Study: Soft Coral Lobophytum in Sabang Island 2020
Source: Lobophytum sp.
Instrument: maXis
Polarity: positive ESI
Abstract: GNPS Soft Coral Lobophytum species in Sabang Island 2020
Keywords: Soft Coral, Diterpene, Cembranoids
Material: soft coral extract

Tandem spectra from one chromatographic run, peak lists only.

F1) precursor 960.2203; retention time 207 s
[645.0065, 16]  [644.0133, 100]  [357.1906, 16]  [344.2196, 7]  [343.2210, 5]  [342.1996, 6]  [341.1960, 50]  [340.1841, 11]
[339.1825, 54]

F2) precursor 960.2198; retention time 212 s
[645.0165, 16]  [644.0112, 100]  [357.1920, 13]  [343.2074, 5]  [342.2012, 22]  [341.1969, 44]  [340.1863, 16]  [339.1816, 39]
[90.9412, 4]

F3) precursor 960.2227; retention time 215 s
[830.6662, 6]  [770.7092, 5]  [646.0099, 6]  [645.0118, 20]  [644.0150, 100]  [357.1887, 13]  [343.2209, 14]  [342.1960, 15]
[341.1942, 50]  [340.1905, 10]  [339.1831, 46]  [226.9291, 6]  [160.9933, 7]

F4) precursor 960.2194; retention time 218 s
[646.0054, 6]  [645.0150, 9]  [644.0107, 100]  [483.1489, 5]  [357.1973, 9]  [343.2102, 7]  [342.2024, 17]  [341.1971, 65]
[340.1882, 9]  [339.1812, 69]  [226.9332, 11]

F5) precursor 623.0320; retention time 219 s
[623.0325, 100]  [559.0165, 4]  [558.0165, 28]  [541.0062, 11]  [540.0034, 96]  [478.9817, 5]  [477.9843, 31]  [475.9884, 22]
[457.9789, 5]  [455.9819, 20]  [415.9671, 13]  [413.9698, 15]  [395.9591, 4]  [393.9633, 21]  [353.9436, 7]  [351.9484, 8]
[333.9400, 4]  [331.9430, 10]  [290.9152, 5]  [289.9294, 6]  [125.9634, 4]

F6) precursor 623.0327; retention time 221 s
[623.0325, 100]  [558.0137, 27]  [541.0063, 9]  [540.0046, 91]  [478.9848, 4]  [477.9858, 33]  [475.9884, 21]  [457.9816, 6]
[455.9830, 15]  [415.9656, 11]  [413.9696, 14]  [393.9621, 19]  [373.9557, 5]  [351.9497, 7]  [331.9426, 11]  [290.9139, 6]
[289.9294, 6]  [287.9335, 5]  [269.9209, 4]  [125.9616, 4]

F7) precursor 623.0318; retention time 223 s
[623.0322, 100]  [558.0143, 31]  [541.0073, 10]  [540.0041, 90]  [478.9825, 4]  [477.9853, 37]  [475.9905, 19]  [457.9778, 5]
[455.9820, 19]  [415.9645, 13]  [413.9700, 14]  [395.9573, 5]  [393.9622, 22]  [373.9576, 4]  [353.9468, 4]  [351.9487, 7]
[331.9431, 11]  [291.9269, 4]  [290.9134, 5]  [289.9312, 4]  [287.9336, 4]  [274.9179, 4]

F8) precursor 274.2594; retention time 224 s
[274.2593, 100]  [256.2462, 19]  [230.2302, 2]  [212.2135, 3]  [210.9315, 3]  [206.0356, 2]  [194.9243, 2]  [194.8900, 2]
[167.9289, 2]  [158.9062, 2]  [140.8896, 2]  [106.0551, 13]  [105.0380, 2]  [88.0412, 17]  [84.9254, 7]  [70.0274, 2]

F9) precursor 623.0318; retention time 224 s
[623.0320, 100]  [558.0138, 28]  [541.0054, 9]  [540.0034, 84]  [477.9840, 36]  [475.9911, 18]  [457.9799, 6]  [455.9807, 19]
[415.9650, 13]  [413.9696, 12]  [393.9621, 20]  [351.9491, 7]  [333.9399, 5]  [331.9431, 10]  [290.9132, 4]  [289.9302, 6]
[269.9214, 4]  [125.9626, 4]

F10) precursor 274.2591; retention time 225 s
[274.2598, 100]  [257.2567, 3]  [256.2461, 21]  [232.9604, 2]  [230.2281, 3]  [212.9245, 3]  [212.2181, 2]  [186.8977, 3]
[174.8787, 3]  [158.9013, 2]  [154.0931, 2]  [130.9725, 2]  [106.0553, 12]  [105.0371, 3]  [102.0590, 3]  [88.0413, 13]
[70.0246, 2]

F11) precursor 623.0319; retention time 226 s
[623.0327, 100]  [559.0159, 4]  [558.0157, 27]  [541.0059, 10]  [540.0034, 89]  [477.9838, 32]  [475.9896, 19]  [457.9780, 6]
[455.9817, 15]  [415.9645, 12]  [413.9698, 14]  [395.9578, 4]  [393.9616, 21]  [373.9585, 4]  [353.9435, 5]  [351.9514, 7]
[333.9385, 4]  [331.9435, 10]  [329.9474, 4]  [290.9119, 5]  [289.9309, 7]  [287.9335, 5]

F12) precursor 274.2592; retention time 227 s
[274.2596, 100]  [257.2544, 5]  [256.2470, 13]  [230.2299, 3]  [210.9303, 2]  [194.9174, 2]  [170.9028, 2]  [158.9038, 7]
[140.8887, 2]  [106.0549, 10]  [102.0605, 3]  [91.0212, 2]  [88.0400, 7]  [84.9238, 5]  [70.0268, 3]

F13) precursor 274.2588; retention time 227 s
[274.2587, 100]  [257.2534, 3]  [256.2493, 14]  [254.2330, 2]  [230.9363, 2]  [230.2332, 4]  [210.9606, 2]  [161.9437, 2]
[158.9022, 7]  [157.9578, 2]  [143.9724, 2]  [131.0609, 2]  [106.0562, 6]  [102.0575, 4]  [88.0395, 5]  [84.9234, 2]
[70.0251, 2]

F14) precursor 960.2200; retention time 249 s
[645.0094, 12]  [644.0155, 100]  [632.3878, 5]  [398.8963, 5]  [358.2029, 6]  [357.1927, 17]  [343.2101, 6]  [342.1990, 15]
[341.1978, 39]  [340.1811, 7]  [339.1843, 45]  [325.1998, 9]

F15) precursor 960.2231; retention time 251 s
[770.7480, 5]  [645.0148, 11]  [644.0101, 100]  [357.1897, 15]  [343.2191, 10]  [342.1971, 12]  [341.1982, 58]  [340.1875, 12]
[339.1807, 64]

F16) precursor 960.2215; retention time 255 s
[645.0125, 11]  [644.0109, 100]  [357.1952, 8]  [342.1999, 11]  [341.1989, 59]  [340.1846, 11]  [339.1808, 45]  [162.0529, 5]
[80.9087, 5]

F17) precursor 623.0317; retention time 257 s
[623.0319, 100]  [558.0156, 23]  [541.0071, 9]  [540.0028, 79]  [478.9838, 4]  [477.9848, 27]  [475.9883, 16]  [457.9787, 5]
[455.9811, 14]  [415.9666, 11]  [413.9695, 10]  [395.9601, 4]  [393.9622, 17]  [353.9466, 4]  [351.9500, 6]  [331.9428, 9]
[289.9294, 4]  [269.9210, 4]

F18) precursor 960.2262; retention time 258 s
[794.6852, 5]  [645.0194, 12]  [644.0118, 100]  [383.1876, 5]  [357.1930, 6]  [343.2133, 6]  [342.2011, 13]  [341.1971, 52]
[340.1836, 8]  [339.1849, 50]  [226.9357, 11]  [216.8987, 5]  [90.9422, 6]

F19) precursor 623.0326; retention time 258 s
[623.0315, 100]  [558.0151, 25]  [541.0067, 10]  [540.0039, 88]  [477.9841, 32]  [475.9899, 18]  [457.9787, 6]  [455.9838, 14]
[415.9649, 11]  [413.9685, 12]  [395.9629, 4]  [393.9632, 17]  [373.9557, 4]  [351.9499, 6]  [331.9433, 10]  [289.9291, 5]
[287.9350, 4]  [269.9201, 4]

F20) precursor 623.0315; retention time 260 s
[623.0320, 100]  [559.0168, 4]  [558.0143, 30]  [541.0061, 10]  [540.0038, 83]  [478.9850, 4]  [477.9851, 33]  [475.9893, 20]
[457.9750, 6]  [455.9810, 17]  [415.9662, 12]  [413.9700, 14]  [395.9569, 4]  [393.9615, 20]  [353.9442, 4]  [351.9512, 8]
[331.9412, 10]  [329.9452, 5]  [290.9136, 4]  [289.9289, 6]  [287.9341, 6]  [274.9187, 4]

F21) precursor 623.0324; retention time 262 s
[623.0312, 100]  [558.0155, 30]  [541.0060, 10]  [540.0038, 93]  [478.9796, 4]  [477.9840, 31]  [475.9896, 19]  [457.9774, 6]
[455.9809, 16]  [415.9657, 12]  [413.9695, 12]  [395.9582, 4]  [393.9628, 18]  [353.9473, 6]  [351.9492, 7]  [331.9408, 9]
[291.9227, 4]  [290.9112, 5]  [289.9309, 6]  [269.9180, 4]

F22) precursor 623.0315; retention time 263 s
[623.0327, 100]  [558.0154, 31]  [541.0095, 11]  [540.0034, 96]  [477.9861, 31]  [475.9887, 21]  [457.9787, 5]  [455.9822, 16]
[415.9643, 11]  [413.9697, 12]  [393.9628, 19]  [373.9580, 4]  [353.9454, 5]  [351.9490, 9]  [331.9419, 10]  [289.9307, 6]

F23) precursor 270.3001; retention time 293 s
[270.2993, 100]  [226.2316, 5]  [222.9298, 3]  [194.0903, 3]  [188.8945, 5]  [186.2004, 32]  [176.9844, 4]  [174.8763, 4]
[121.0698, 4]  [84.9265, 6]

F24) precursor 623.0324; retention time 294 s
[623.0317, 100]  [558.0148, 26]  [541.0065, 11]  [540.0044, 82]  [477.9844, 34]  [475.9896, 19]  [457.9770, 5]  [455.9820, 15]
[415.9651, 12]  [413.9670, 11]  [395.9585, 4]  [393.9626, 19]  [353.9487, 4]  [351.9494, 7]  [333.9382, 4]  [331.9401, 8]
[290.9111, 4]  [289.9296, 5]  [287.9331, 4]  [269.9220, 4]

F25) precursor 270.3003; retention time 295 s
[270.3004, 100]  [187.2040, 3]  [186.1987, 28]  [184.1836, 4]  [114.0972, 1]  [102.0952, 4]  [85.0664, 1]

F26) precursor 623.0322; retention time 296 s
[623.0317, 100]  [558.0157, 29]  [541.0066, 10]  [540.0035, 87]  [477.9864, 33]  [475.9888, 20]  [457.9767, 6]  [455.9813, 19]
[415.9661, 12]  [413.9686, 12]  [395.9601, 5]  [393.9633, 23]  [373.9549, 4]  [353.9466, 5]  [351.9499, 8]  [333.9382, 4]
[331.9419, 11]  [329.9454, 4]  [291.9250, 4]  [289.9290, 6]  [269.9197, 4]  [125.9615, 4]

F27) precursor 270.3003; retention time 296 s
[270.3002, 100]  [187.2031, 4]  [186.1998, 31]  [184.1856, 4]  [102.0964, 2]

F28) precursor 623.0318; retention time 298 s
[623.0317, 100]  [558.0147, 31]  [541.0062, 8]  [540.0035, 86]  [477.9844, 33]  [475.9897, 19]  [457.9772, 6]  [455.9827, 17]
[415.9655, 11]  [413.9695, 11]  [393.9622, 21]  [351.9500, 7]  [333.9408, 4]  [331.9422, 12]  [311.9341, 4]  [291.9257, 4]
[289.9297, 6]  [287.9332, 4]  [269.9210, 4]  [125.9618, 4]

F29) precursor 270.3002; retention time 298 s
[270.3009, 100]  [206.9111, 1]  [187.2055, 5]  [186.1996, 32]  [184.1820, 4]  [105.0377, 1]  [102.0947, 3]

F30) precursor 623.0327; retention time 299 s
[623.0317, 100]  [559.0171, 4]  [558.0145, 26]  [541.0065, 11]  [540.0042, 80]  [478.9809, 4]  [477.9838, 28]  [475.9883, 21]
[457.9774, 4]  [455.9835, 18]  [415.9670, 13]  [413.9694, 11]  [395.9561, 4]  [393.9619, 23]  [353.9458, 4]  [351.9496, 7]
[333.9384, 5]  [331.9427, 11]  [329.9461, 4]  [290.9149, 4]  [289.9301, 7]  [287.9330, 4]

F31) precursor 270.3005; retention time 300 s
[270.3004, 100]  [230.1208, 2]  [227.2431, 2]  [226.2361, 2]  [187.2052, 2]  [186.9057, 2]  [186.1995, 20]  [184.1835, 2]
[171.0931, 2]  [170.9634, 2]  [160.8988, 3]  [144.0587, 2]  [133.0733, 2]  [129.0451, 2]  [102.0936, 3]  [84.9244, 3]

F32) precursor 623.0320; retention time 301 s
[623.0315, 100]  [559.0150, 3]  [558.0165, 27]  [541.0059, 9]  [540.0046, 80]  [477.9845, 30]  [475.9900, 19]  [457.9771, 6]
[455.9821, 16]  [415.9659, 10]  [413.9706, 10]  [393.9620, 19]  [373.9564, 3]  [353.9436, 4]  [351.9481, 7]  [333.9413, 4]
[331.9425, 8]  [289.9287, 5]  [269.9232, 4]

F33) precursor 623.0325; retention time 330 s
[623.0311, 100]  [558.0162, 26]  [541.0055, 12]  [540.0035, 90]  [477.9856, 35]  [475.9897, 17]  [457.9792, 5]  [455.9818, 15]
[415.9667, 14]  [413.9685, 12]  [395.9580, 4]  [393.9622, 18]  [373.9540, 5]  [353.9450, 4]  [351.9509, 5]  [331.9440, 7]
[291.9224, 5]  [289.9264, 5]  [287.9311, 4]  [269.9216, 4]

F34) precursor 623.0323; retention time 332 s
[623.0328, 100]  [559.0178, 4]  [558.0134, 28]  [541.0068, 10]  [540.0032, 80]  [478.9815, 3]  [477.9841, 29]  [475.9887, 18]
[457.9785, 4]  [455.9824, 16]  [415.9662, 12]  [413.9698, 12]  [393.9627, 18]  [353.9444, 5]  [351.9501, 9]  [331.9420, 10]
[290.9130, 4]  [289.9298, 5]  [269.9200, 4]  [125.9625, 3]

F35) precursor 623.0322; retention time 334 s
[623.0320, 100]  [558.0163, 27]  [541.0079, 10]  [540.0037, 88]  [478.9801, 4]  [477.9853, 24]  [475.9900, 20]  [457.9793, 6]
[455.9831, 15]  [415.9655, 10]  [413.9694, 13]  [393.9627, 21]  [373.9544, 4]  [353.9469, 4]  [351.9496, 7]  [331.9418, 11]
[291.9288, 4]  [289.9302, 5]  [287.9316, 4]  [269.9212, 4]

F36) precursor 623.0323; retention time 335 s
[623.0319, 100]  [558.0141, 25]  [541.0049, 8]  [540.0046, 86]  [477.9852, 31]  [475.9891, 19]  [457.9775, 6]  [455.9814, 17]
[415.9673, 11]  [413.9697, 14]  [395.9602, 4]  [393.9626, 16]  [353.9473, 4]  [351.9520, 7]  [333.9370, 4]  [331.9426, 7]
[291.9248, 4]  [290.9132, 4]  [289.9297, 6]

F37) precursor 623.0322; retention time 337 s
[623.0323, 100]  [559.0179, 4]  [558.0148, 27]  [541.0084, 9]  [540.0046, 87]  [477.9854, 34]  [475.9897, 19]  [457.9776, 5]
[455.9821, 19]  [415.9657, 12]  [413.9705, 13]  [393.9615, 21]  [373.9564, 4]  [353.9450, 5]  [351.9514, 7]  [331.9438, 11]
[289.9290, 5]  [287.9334, 4]

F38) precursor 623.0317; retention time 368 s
[623.0320, 100]  [558.0151, 26]  [541.0059, 8]  [540.0042, 84]  [478.9817, 4]  [477.9851, 30]  [475.9893, 17]  [457.9753, 5]
[455.9823, 15]  [415.9652, 8]  [413.9707, 13]  [393.9613, 17]  [373.9531, 5]  [351.9494, 6]  [331.9440, 10]  [289.9301, 5]

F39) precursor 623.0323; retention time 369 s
[623.0314, 100]  [558.0153, 28]  [541.0056, 11]  [540.0035, 81]  [478.9869, 4]  [477.9859, 28]  [475.9885, 20]  [457.9787, 7]
[455.9836, 18]  [415.9657, 14]  [413.9686, 13]  [393.9622, 22]  [351.9500, 7]  [331.9419, 9]  [289.9290, 5]  [269.9189, 4]

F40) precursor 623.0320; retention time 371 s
[623.0317, 100]  [558.0156, 29]  [541.0073, 10]  [540.0043, 87]  [477.9837, 32]  [475.9880, 17]  [457.9785, 6]  [455.9814, 16]
[415.9672, 12]  [413.9684, 12]  [395.9575, 4]  [393.9611, 20]  [351.9499, 8]  [331.9431, 8]  [289.9287, 6]  [269.9210, 4]

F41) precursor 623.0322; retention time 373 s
[623.0323, 100]  [558.0148, 27]  [541.0061, 11]  [540.0038, 82]  [477.9849, 32]  [475.9890, 20]  [457.9788, 5]  [455.9834, 18]
[415.9652, 11]  [413.9701, 11]  [393.9624, 20]  [373.9533, 3]  [353.9491, 5]  [351.9504, 6]  [331.9431, 9]  [329.9468, 4]
[291.9274, 4]  [289.9294, 5]  [269.9201, 5]

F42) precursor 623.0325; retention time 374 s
[623.0315, 100]  [558.0146, 29]  [541.0047, 9]  [540.0030, 87]  [477.9850, 31]  [475.9902, 20]  [457.9792, 4]  [455.9816, 16]
[415.9669, 11]  [413.9700, 12]  [393.9645, 20]  [351.9502, 9]  [331.9423, 13]  [311.9339, 4]  [290.9144, 4]  [289.9286, 4]

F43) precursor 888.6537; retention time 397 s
[888.6517, 100]  [870.6420, 9]  [760.8300, 5]  [544.3275, 5]  [520.4998, 11]  [511.3818, 13]  [510.3911, 27]  [500.4673, 5]
[483.3593, 12]  [482.3565, 18]  [369.1700, 5]  [368.0444, 8]  [350.0322, 6]  [341.1964, 6]  [199.1290, 5]  [184.0520, 19]
[104.0743, 41]

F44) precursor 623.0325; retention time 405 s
[623.0307, 100]  [558.0147, 24]  [541.0085, 7]  [540.0041, 85]  [478.9886, 4]  [477.9842, 31]  [475.9902, 15]  [457.9773, 5]
[455.9823, 16]  [415.9648, 12]  [413.9702, 12]  [393.9638, 17]  [373.9584, 4]  [351.9481, 6]  [331.9411, 9]  [290.9149, 4]
[289.9302, 5]  [287.9339, 4]  [269.9211, 4]

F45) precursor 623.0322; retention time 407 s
[623.0322, 100]  [558.0157, 28]  [541.0063, 8]  [540.0032, 80]  [477.9855, 30]  [475.9894, 18]  [457.9768, 5]  [455.9832, 18]
[415.9651, 11]  [413.9709, 12]  [395.9585, 4]  [393.9623, 20]  [353.9448, 4]  [351.9488, 7]  [333.9381, 4]  [331.9410, 7]
[290.9152, 4]  [289.9289, 4]  [287.9344, 4]  [125.9618, 4]

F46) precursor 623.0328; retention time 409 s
[623.0319, 100]  [558.0161, 29]  [541.0056, 8]  [540.0043, 82]  [478.9886, 4]  [477.9844, 35]  [475.9905, 19]  [457.9789, 6]
[455.9817, 15]  [415.9651, 12]  [413.9690, 15]  [393.9632, 19]  [373.9544, 4]  [353.9428, 4]  [351.9508, 8]  [331.9424, 14]
[329.9495, 4]  [309.9376, 4]  [289.9299, 8]  [125.9622, 4]

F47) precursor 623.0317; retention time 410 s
[623.0314, 100]  [559.0147, 5]  [558.0149, 31]  [541.0063, 11]  [540.0036, 100]  [478.9850, 4]  [477.9853, 37]  [475.9903, 24]
[457.9787, 9]  [455.9822, 18]  [415.9655, 16]  [413.9679, 15]  [393.9625, 19]  [373.9539, 5]  [353.9462, 5]  [351.9510, 11]
[333.9387, 4]  [331.9426, 12]  [289.9282, 7]

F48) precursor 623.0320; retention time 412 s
[623.0314, 100]  [558.0161, 31]  [541.0053, 10]  [540.0035, 97]  [478.9893, 4]  [477.9856, 37]  [475.9890, 20]  [457.9778, 7]
[455.9829, 19]  [415.9646, 13]  [413.9684, 15]  [393.9627, 26]  [373.9555, 4]  [353.9453, 4]  [351.9496, 10]  [333.9397, 4]
[331.9416, 13]  [329.9478, 4]  [289.9289, 7]  [269.9219, 5]

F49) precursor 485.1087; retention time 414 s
[485.1058, 100]  [258.9099, 4]

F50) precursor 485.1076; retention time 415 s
[485.1078, 100]  [372.7940, 2]  [350.8867, 2]  [278.8790, 3]  [206.9071, 2]

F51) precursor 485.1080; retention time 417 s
[485.1065, 100]  [340.8512, 4]  [256.8889, 4]  [206.9128, 5]

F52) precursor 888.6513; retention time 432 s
[888.6508, 100]  [886.6548, 3]  [870.6335, 9]  [587.5523, 4]  [572.3445, 8]  [521.4997, 7]  [520.5079, 21]  [518.4905, 4]
[511.3875, 5]  [510.3903, 30]  [502.4957, 15]  [500.4762, 4]  [483.3568, 9]  [482.3564, 29]  [357.1825, 4]  [350.0296, 7]
[264.2504, 4]  [184.0510, 29]  [104.0745, 46]  [90.9439, 4]

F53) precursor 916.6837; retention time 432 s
[916.6848, 100]  [914.6368, 4]  [900.6880, 6]  [899.6815, 5]  [898.6879, 7]  [587.5465, 5]  [573.3393, 4]  [572.3454, 6]
[549.5452, 6]  [548.5477, 11]  [511.3939, 14]  [510.3906, 51]  [504.7415, 4]  [492.3795, 10]  [368.0403, 9]  [339.1777, 5]
[226.9325, 5]  [184.0517, 14]  [105.0790, 5]  [104.0749, 34]

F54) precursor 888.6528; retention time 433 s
[888.6490, 100]  [870.6364, 10]  [587.5464, 6]  [572.3451, 5]  [544.3068, 7]  [521.5037, 5]  [520.5034, 17]  [518.4948, 4]
[511.3943, 10]  [510.3885, 30]  [501.4847, 4]  [500.4792, 5]  [487.0579, 4]  [482.3557, 26]  [464.3399, 5]  [368.0377, 5]
[325.2026, 5]  [184.0525, 36]  [161.0280, 4]  [158.9386, 4]  [105.0760, 4]  [104.0749, 46]

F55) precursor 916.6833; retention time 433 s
[916.6823, 100]  [899.6813, 8]  [898.6821, 9]  [591.3594, 6]  [590.3725, 4]  [549.5433, 8]  [548.5484, 16]  [530.5253, 11]
[512.3873, 5]  [511.3989, 15]  [510.3863, 54]  [493.3797, 5]  [492.3839, 8]  [440.8235, 4]  [350.0227, 4]  [339.1870, 4]
[226.9317, 4]  [184.0510, 28]  [166.0368, 4]  [104.0757, 35]

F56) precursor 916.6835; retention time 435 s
[916.6870, 100]  [899.6724, 4]  [898.6616, 8]  [628.3511, 3]  [591.3582, 3]  [590.3641, 3]  [587.5454, 3]  [572.3572, 5]
[549.5433, 4]  [548.5406, 15]  [547.5326, 5]  [531.5295, 4]  [530.5283, 8]  [511.3911, 12]  [510.3885, 49]  [226.9377, 4]
[216.9008, 6]  [184.0511, 28]  [104.0748, 37]

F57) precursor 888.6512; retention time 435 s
[888.6509, 100]  [871.6660, 4]  [870.6351, 11]  [701.6107, 4]  [587.5453, 5]  [544.3181, 5]  [521.5024, 6]  [520.5033, 13]
[518.4838, 5]  [510.3873, 25]  [502.5024, 8]  [501.4740, 4]  [483.3686, 9]  [482.3571, 34]  [464.3384, 4]  [368.0437, 6]
[208.0251, 4]  [184.0503, 23]  [154.9868, 5]  [124.9739, 4]  [104.0745, 39]  [80.9108, 4]

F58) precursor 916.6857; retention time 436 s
[916.6837, 100]  [900.6871, 4]  [899.6658, 4]  [898.6653, 6]  [590.3508, 4]  [588.9014, 4]  [572.3541, 6]  [549.5458, 4]
[548.5385, 9]  [512.4161, 6]  [511.3921, 21]  [510.3896, 53]  [493.3828, 4]  [476.8425, 4]  [434.8482, 4]  [368.0483, 4]
[264.2543, 5]  [226.9332, 5]  [184.0520, 21]  [105.0784, 5]  [104.0751, 49]  [86.0604, 4]

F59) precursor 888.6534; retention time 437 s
[888.6513, 100]  [870.6636, 5]  [544.3095, 6]  [522.5078, 4]  [521.5103, 8]  [520.5048, 15]  [518.5021, 6]  [511.3928, 5]
[510.3863, 32]  [502.4878, 4]  [500.4773, 6]  [483.3604, 7]  [482.3551, 26]  [368.0417, 7]  [350.0272, 5]  [304.8966, 5]
[226.9328, 5]  [184.0495, 28]  [154.9862, 4]  [105.0790, 5]  [104.0746, 43]  [90.9411, 5]

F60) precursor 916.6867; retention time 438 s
[916.6835, 100]  [899.6771, 8]  [898.6691, 5]  [590.3503, 5]  [587.5566, 4]  [572.3465, 6]  [549.5393, 4]  [548.5349, 13]
[530.5348, 5]  [511.3953, 19]  [510.3895, 79]  [492.3774, 7]  [433.3015, 4]  [226.9306, 5]  [184.0527, 28]  [158.9396, 4]
[105.0787, 8]  [104.0748, 61]
